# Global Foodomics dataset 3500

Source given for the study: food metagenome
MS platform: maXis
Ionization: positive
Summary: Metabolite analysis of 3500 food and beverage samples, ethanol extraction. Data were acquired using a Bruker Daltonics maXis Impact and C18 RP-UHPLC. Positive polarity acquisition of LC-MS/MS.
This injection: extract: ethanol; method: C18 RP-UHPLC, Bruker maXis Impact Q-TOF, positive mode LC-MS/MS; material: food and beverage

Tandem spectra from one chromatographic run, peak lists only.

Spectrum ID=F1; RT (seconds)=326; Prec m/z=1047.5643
m/z  intensidad
227.1037  0.671
296.1981  0.249
326.1710  0.589
340.1628  0.437
342.1830  0.265
365.2182  0.336
453.2466  0.407
455.2646  0.360
475.2248  1.000
583.3257  0.990
584.3292  0.375
609.3398  0.311
638.3525  0.382
1032.6130  0.429

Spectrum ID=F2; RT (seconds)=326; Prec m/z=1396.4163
m/z  intensidad
227.1036  0.377
326.1716  0.383
340.1638  0.201
453.2476  0.185
455.2656  0.144
475.2238  1.000
476.2242  0.313
583.3263  0.716
584.3286  0.279
638.3480  0.253
1032.6108  0.378
1033.6160  0.236
1057.5403  0.606
1058.5438  0.367

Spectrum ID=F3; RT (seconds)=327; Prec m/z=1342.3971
m/z  intensidad
227.1026  0.424
300.1921  0.156
326.1720  0.392
342.1829  0.144
455.2658  0.168
475.2245  1.000
476.2268  0.216
583.3253  0.736
584.3281  0.235
638.3525  0.329
1032.6111  0.285
1033.6129  0.154
1057.5399  0.406
1058.5436  0.269

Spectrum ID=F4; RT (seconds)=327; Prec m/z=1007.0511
m/z  intensidad
199.1082  0.276
201.1229  0.430
227.1018  0.646
249.1274  0.309
300.1901  0.516
326.1722  0.466
340.1617  0.491
342.1817  0.328
453.2449  0.340
455.2667  0.294
475.2227  0.986
583.3259  1.000
584.3282  0.300
638.3507  0.385

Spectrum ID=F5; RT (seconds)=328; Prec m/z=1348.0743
m/z  intensidad
227.1024  0.293
300.1910  0.160
326.1735  0.311
340.1637  0.131
455.2645  0.164
475.2211  1.000
476.2278  0.230
583.3278  0.607
584.3273  0.224
638.3552  0.163
639.3573  0.132
1032.6295  0.154
1057.5354  0.359
1058.5417  0.187

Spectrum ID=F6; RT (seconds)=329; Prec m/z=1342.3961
m/z  intensidad
199.1079  0.108
227.1026  0.330
300.1907  0.228
326.1711  0.266
455.2652  0.151
475.2231  1.000
476.2256  0.195
583.3253  0.675
584.3270  0.250
638.3500  0.228
1032.6051  0.245
1033.6119  0.121
1057.5372  0.457
1058.5439  0.215

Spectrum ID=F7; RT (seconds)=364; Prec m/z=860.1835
m/z  intensidad
239.1612  1.000
240.1684  0.215
365.1156  0.052
644.0120  0.269
645.0158  0.068
646.0146  0.052

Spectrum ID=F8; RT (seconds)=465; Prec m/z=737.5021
m/z  intensidad
295.2306  0.038
737.5027  1.000

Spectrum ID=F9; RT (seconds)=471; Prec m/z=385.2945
m/z  intensidad
184.0758  0.152
236.2322  0.055
385.2918  1.000

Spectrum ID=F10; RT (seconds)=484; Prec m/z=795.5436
m/z  intensidad
89.0593  0.026
146.9813  0.025
184.0736  0.077
612.5626  0.056
613.5698  0.025
736.5602  0.065
795.5439  1.000

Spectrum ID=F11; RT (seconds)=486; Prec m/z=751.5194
m/z  intensidad
184.0688  0.023
751.5176  1.000

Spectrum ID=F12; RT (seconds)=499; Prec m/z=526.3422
m/z  intensidad
526.3397  1.000
526.8413  0.672

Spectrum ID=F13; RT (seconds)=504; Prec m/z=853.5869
m/z  intensidad
613.5797  0.044
736.5693  0.047
853.5870  1.000

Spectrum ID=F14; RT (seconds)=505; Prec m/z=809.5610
m/z  intensidad
146.9838  0.030
184.0739  0.060
207.9993  0.026
365.1005  0.027
627.5344  0.035
751.5347  0.028
809.5626  1.000

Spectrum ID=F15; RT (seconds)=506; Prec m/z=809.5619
m/z  intensidad
146.9789  0.076
184.0736  0.116
750.5731  0.043
751.5329  0.053
809.5587  1.000

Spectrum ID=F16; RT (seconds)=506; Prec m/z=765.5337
m/z  intensidad
184.0730  0.487
185.0744  0.036
186.0746  0.020
393.2661  0.135
394.2651  0.034
762.6096  0.033
763.6152  0.020
765.5340  1.000

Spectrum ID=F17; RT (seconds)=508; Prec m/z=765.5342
m/z  intensidad
184.0739  1.000
185.0746  0.096
393.2618  0.389
394.2660  0.123
762.6091  0.050
765.5342  0.725

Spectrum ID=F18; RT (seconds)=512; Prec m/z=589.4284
m/z  intensidad
587.5491  0.255
589.4294  1.000

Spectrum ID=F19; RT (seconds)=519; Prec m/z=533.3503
m/z  intensidad
144.0771  0.050
533.3473  1.000

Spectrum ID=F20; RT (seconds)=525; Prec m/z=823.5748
m/z  intensidad
762.5924  0.021
823.5740  1.000

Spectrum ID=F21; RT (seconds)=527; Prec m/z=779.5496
m/z  intensidad
184.0725  0.205
185.0754  0.054
186.0774  0.023
605.5505  0.025
779.5493  1.000

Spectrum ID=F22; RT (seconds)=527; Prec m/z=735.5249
m/z  intensidad
184.0700  0.016
735.5229  1.000

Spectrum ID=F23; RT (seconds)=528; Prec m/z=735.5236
m/z  intensidad
184.0732  0.026
735.5239  1.000

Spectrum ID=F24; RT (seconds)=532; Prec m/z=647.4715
m/z  intensidad
644.0072  0.037
647.4731  1.000

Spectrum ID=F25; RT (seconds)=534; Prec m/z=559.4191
m/z  intensidad
357.0639  0.017
559.4178  1.000

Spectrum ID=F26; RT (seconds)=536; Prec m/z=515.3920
m/z  intensidad
140.0678  0.059
395.2794  0.103
396.2854  0.054
515.3941  1.000

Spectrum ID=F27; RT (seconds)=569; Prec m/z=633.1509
m/z  intensidad
223.0635  0.024
224.0683  0.019
225.0440  0.033
281.0492  0.016
285.0111  0.030
299.0650  0.015
300.0598  0.023
301.0641  0.017
355.0715  0.029
356.0720  0.024
357.0691  0.061
358.0671  0.024
633.1505  1.000

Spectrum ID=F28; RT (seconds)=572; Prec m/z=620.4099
m/z  intensidad
289.9453  0.103
331.9545  0.122
351.9583  0.084
393.9732  0.172
413.9768  0.107
415.9683  0.137
455.9878  0.223
457.9812  0.067
475.9915  0.181
477.9893  0.348
540.0068  1.000
541.0064  0.120
558.0157  0.346
620.4101  0.113

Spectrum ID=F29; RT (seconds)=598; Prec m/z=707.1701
m/z  intensidad
357.0671  0.027
707.1694  1.000

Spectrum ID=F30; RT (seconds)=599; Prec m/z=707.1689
m/z  intensidad
355.0735  0.015
707.1693  1.000

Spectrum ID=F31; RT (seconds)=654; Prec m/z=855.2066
m/z  intensidad
357.0713  0.036
430.0839  0.023
855.2047  1.000

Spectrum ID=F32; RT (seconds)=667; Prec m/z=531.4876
m/z  intensidad
134.9996  0.042
365.1043  0.156
531.4849  1.000

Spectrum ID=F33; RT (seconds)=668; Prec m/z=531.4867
m/z  intensidad
135.0044  0.090
195.9704  0.058
365.1115  0.216
529.3451  0.051
531.4860  1.000

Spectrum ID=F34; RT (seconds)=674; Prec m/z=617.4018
m/z  intensidad
135.0033  0.104
173.9857  0.118
195.9716  0.112
237.9808  0.130
295.8967  0.102
351.9603  0.126
439.3782  0.110
477.9875  0.286
540.0059  0.644
549.4089  1.000
550.4125  0.268
558.0174  0.289
615.5783  0.120

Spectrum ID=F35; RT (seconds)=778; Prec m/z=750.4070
m/z  intensidad
135.0024  0.052
237.9819  0.060
295.8939  0.044
317.8790  0.100
709.3806  1.000
710.3842  0.536
711.3818  0.567
712.3837  0.126

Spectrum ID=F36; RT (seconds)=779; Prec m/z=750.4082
m/z  intensidad
135.0026  0.054
152.9637  0.083
295.8848  0.064
317.8805  0.090
709.3817  1.000
710.3839  0.479
711.3798  0.504
712.3827  0.135

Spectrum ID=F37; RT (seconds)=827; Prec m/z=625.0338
m/z  intensidad
477.9893  0.045
540.0067  0.113
558.0164  0.044
622.0294  1.000
623.0322  0.176

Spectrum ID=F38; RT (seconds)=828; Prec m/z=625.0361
m/z  intensidad
475.9930  0.033
477.9898  0.048
540.0059  0.116
558.0168  0.043
622.0291  1.000
623.0321  0.177
